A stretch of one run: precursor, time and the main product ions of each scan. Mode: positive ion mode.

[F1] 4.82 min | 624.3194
223.0529:3 224.0552:2 225.0578:2 243.1755:1 271.2065:1 272.2114:1 273.2145:1 279.1183:2 280.1205:2 281.1223:2 282.1262:1 297.1276:1 335.1805:1 336.1781:2 337.1828:2 338.1892:1 398.0632:1 435.1601:1 436.1577:1 454.1349:2 455.1259:5 456.1303:3 510.1928:2 511.1892:12 512.1960:17 567.2529:6 568.2580:17 624.3212:100

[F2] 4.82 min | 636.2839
223.0572:8 263.2189:14 337.2782:5 453.1104:12 509.1823:48 565.2358:27 621.3149:100 621.3392:18 624.3190:14

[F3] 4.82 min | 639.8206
215.1436:2 216.1472:2 223.0530:11 224.0563:6 271.2065:4 272.2104:6 279.1149:8 280.1183:7 335.1772:7 336.1824:9 397.0621:3 398.0643:3 453.1242:9 454.1268:16 455.1307:3 509.1861:20 510.1896:55 511.1924:11 565.2485:7 566.2526:42 567.2549:10 621.3082:4 622.3134:100 623.3192:51

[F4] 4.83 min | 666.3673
335.1786:3 433.1513:3 453.1223:3 509.1870:10 565.2426:5 565.2668:2 621.3085:84 666.3659:100

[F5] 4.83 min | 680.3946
59.0634:91 60.0656:9 223.0541:3 271.2066:3 279.1148:4 335.1803:4 453.1199:5 509.1835:27 565.2466:21 621.3121:100 622.3234:3 678.1952:8

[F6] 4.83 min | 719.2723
86.0979:1 125.0027:2 184.0740:31 325.0890:1 367.0962:1 367.1148:1 451.1603:1 463.3336:1 537.1463:1 659.2408:1 659.2711:2 659.2950:1 677.2805:1 701.5433:2 701.5707:3 716.9949:2 719.2772:100

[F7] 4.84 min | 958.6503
335.1830:3 337.1518:5 338.2724:3 338.3458:20 509.1882:10 565.2484:16 621.3152:100 643.2972:5 719.2561:4 719.2891:5 719.3066:3 958.6507:57

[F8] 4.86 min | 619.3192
59.0638:8 165.0965:6 171.1081:32 184.0788:60 199.0184:42 211.0503:29 223.0453:7 265.1028:100 274.0131:8 321.1703:35 337.1596:36 339.2444:27 429.3523:31 429.3801:41 452.9833:21 454.9559:52 478.4595:64 509.1768:94 557.0237:23 602.2973:36 602.3579:60

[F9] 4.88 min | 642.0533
455.1290:2 456.1317:3 457.1331:2 511.1912:5 512.1952:13 513.1957:12 568.2523:8 569.2606:10 624.3183:29 625.3195:100

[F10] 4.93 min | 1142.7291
487.3755:9 521.4382:4 522.4355:5 565.2407:5 619.3419:2 621.3079:100 638.3375:33 679.3639:44 680.3673:49 723.4277:5 1080.7632:2 1082.5294:3 1107.6696:3 1125.6650:3 1125.6993:8 1142.7178:10

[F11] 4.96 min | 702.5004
124.9998:1 184.0742:27 207.0279:1 223.0608:3 267.0005:3 281.0518:5 285.0124:1 297.0832:3 341.0194:8 355.0697:15 371.1039:14 429.0924:9 440.2749:1 445.1191:9 502.3224:1 503.3205:1 519.1512:2 643.2769:2 643.3003:3 644.2990:4 667.1684:3 667.4909:2 684.5605:1 685.4811:1 702.5064:100

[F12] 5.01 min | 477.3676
59.0630:48 195.0352:3 213.1599:1 215.1456:3 223.0554:2 239.1390:4 241.0659:1 271.2065:2 279.1236:2 305.0334:3 314.9890:1 335.1766:6 345.0940:1 361.0869:3 361.1072:1 373.0935:1 404.2117:1 405.2338:1 417.1589:11 417.3330:3 421.2563:1 435.1600:1 445.3647:2 460.2849:4 475.8467:1 477.3728:100

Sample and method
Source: Homo sapiens
Method: QTOF positive mode
Clinical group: treatment-resistant depression
Material: blood plasma
Treatment: electroconvulsive therapy
Time: about 3 weeks, before tenth ECT
Data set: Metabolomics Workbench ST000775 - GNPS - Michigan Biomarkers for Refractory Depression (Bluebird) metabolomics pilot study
